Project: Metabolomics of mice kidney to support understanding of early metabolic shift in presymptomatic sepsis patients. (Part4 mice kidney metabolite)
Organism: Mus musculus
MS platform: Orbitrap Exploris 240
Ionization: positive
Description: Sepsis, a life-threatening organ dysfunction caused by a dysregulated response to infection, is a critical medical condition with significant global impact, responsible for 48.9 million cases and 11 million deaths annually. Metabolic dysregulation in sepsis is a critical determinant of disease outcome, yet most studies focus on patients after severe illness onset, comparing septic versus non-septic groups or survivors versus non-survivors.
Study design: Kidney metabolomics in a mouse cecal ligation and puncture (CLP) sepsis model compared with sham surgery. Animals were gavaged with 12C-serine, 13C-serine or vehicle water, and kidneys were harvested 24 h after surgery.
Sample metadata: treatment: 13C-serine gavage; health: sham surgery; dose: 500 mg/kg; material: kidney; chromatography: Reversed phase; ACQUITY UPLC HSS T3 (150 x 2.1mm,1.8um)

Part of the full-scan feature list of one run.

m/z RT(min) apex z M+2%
450.771 8.47 1.8e5 2 -
291.196 8.48 9.7e5 1 -
331.188 8.48 9.2e5 1 -
165.055 8.48 4.1e5 - -
253.143 8.48 2.7e5 - -
197.081 8.48 2.5e5 - -
347.162 8.48 1.4e5 - -
200.173 8.48 1.2e5 - -
365.278 8.49 1.0e6 1 -
240.232 8.50 4.6e5 - -
186.185 8.50 2.6e5 - -
293.175 8.50 1.8e5 - -
279.195 8.50 1.3e5 - -
280.248 8.51 7.8e5 - -
263.222 8.51 4.9e5 - -
221.117 8.52 1.2e6 1 -
238.144 8.52 6.3e5 - -
294.206 8.52 3.8e5 - -
320.243 8.52 3.8e5 - -
315.135 8.52 3.3e5 - -
230.211 8.53 3.8e5 - -
327.253 8.53 1.6e5 - -
485.812 8.54 3.1e5 - -
294.920 8.54 2.5e5 - -
367.246 8.54 1.9e5 - -
222.112 8.54 1.8e5 - -
478.322 8.54 1.8e5 - -
313.237 8.54 1.3e5 - -
704.010 8.54 1.3e5 - -
253.214 8.55 2.3e5 - -
594.397 8.55 1.7e5 - -
235.169 8.61 1.1e6 1 -
256.300 8.61 7.4e5 1 -
241.216 8.62 1.8e5 - -
725.521 8.62 1.4e5 - -
452.322 8.63 1.7e5 - -
213.185 8.63 1.4e5 - -
279.195 8.63 1.3e5 - -
247.167 8.64 1.9e5 - -
337.246 8.65 1.4e5 - -
267.157 8.66 7.7e5 - -
87.044 8.66 6.6e5 - -
129.055 8.66 5.9e5 - -
189.112 8.66 5.2e5 - -
685.436 8.66 1.3e5 - -
316.321 8.67 2.1e5 - -
633.507 8.67 1.8e5 - -
332.280 8.69 4.7e5 - -
297.242 8.69 4.3e5 - -
279.232 8.69 4.0e5 - -
315.253 8.69 3.8e5 - -
337.235 8.70 4.8e5 - -
382.296 8.70 4.0e5 - -
181.159 8.70 1.9e5 - -
163.148 8.70 1.4e5 - -
315.264 8.71 8.1e5 1 -
425.775 8.71 1.7e5 2 -
221.190 8.73 1.4e5 - -
288.253 8.74 1.1e6 - -
310.235 8.74 4.0e5 - -
186.185 8.74 2.4e5 - -
682.290 8.75 5.5e5 - -
219.174 8.75 5.1e5 - -
279.204 8.75 3.5e5 - -
163.075 8.75 2.7e5 - -
217.068 8.75 1.3e5 - -
297.204 8.76 6.4e5 - -
212.201 8.76 4.8e5 - -
98.984 8.76 3.8e5 - -
177.127 8.76 3.5e5 - -
211.109 8.76 3.4e5 - -
193.122 8.76 1.8e5 - -
116.986 8.76 1.8e5 - -
332.292 8.76 1.6e5 - -
159.117 8.76 1.6e5 - -
155.047 8.76 1.5e5 - -
660.309 8.77 2.6e5 - -
331.284 8.78 1.7e5 - -
451.276 8.80 9.9e5 - -
503.290 8.80 4.8e5 - -
457.358 8.80 4.3e5 - -
394.303 8.80 3.6e5 - -
635.152 8.80 3.1e5 - -
145.967 8.80 2.2e5 - -
535.226 8.80 2.0e5 - -
304.176 8.80 1.8e5 - -
136.022 8.80 1.6e5 - -
867.663 8.80 1.4e5 - -
376.293 8.81 1.4e6 - -
93.628 8.81 1.2e6 - -
868.656 8.81 1.1e6 1 -
94.180 8.81 9.6e5 - -
213.149 8.81 9.0e5 - -
413.320 8.81 7.9e5 - -
824.627 8.81 7.9e5 - -
513.245 8.81 7.6e5 - -
657.428 8.81 7.5e5 2 -
91.849 8.81 7.3e5 - -
203.086 8.81 7.2e5 - -
581.232 8.81 6.9e5 - -
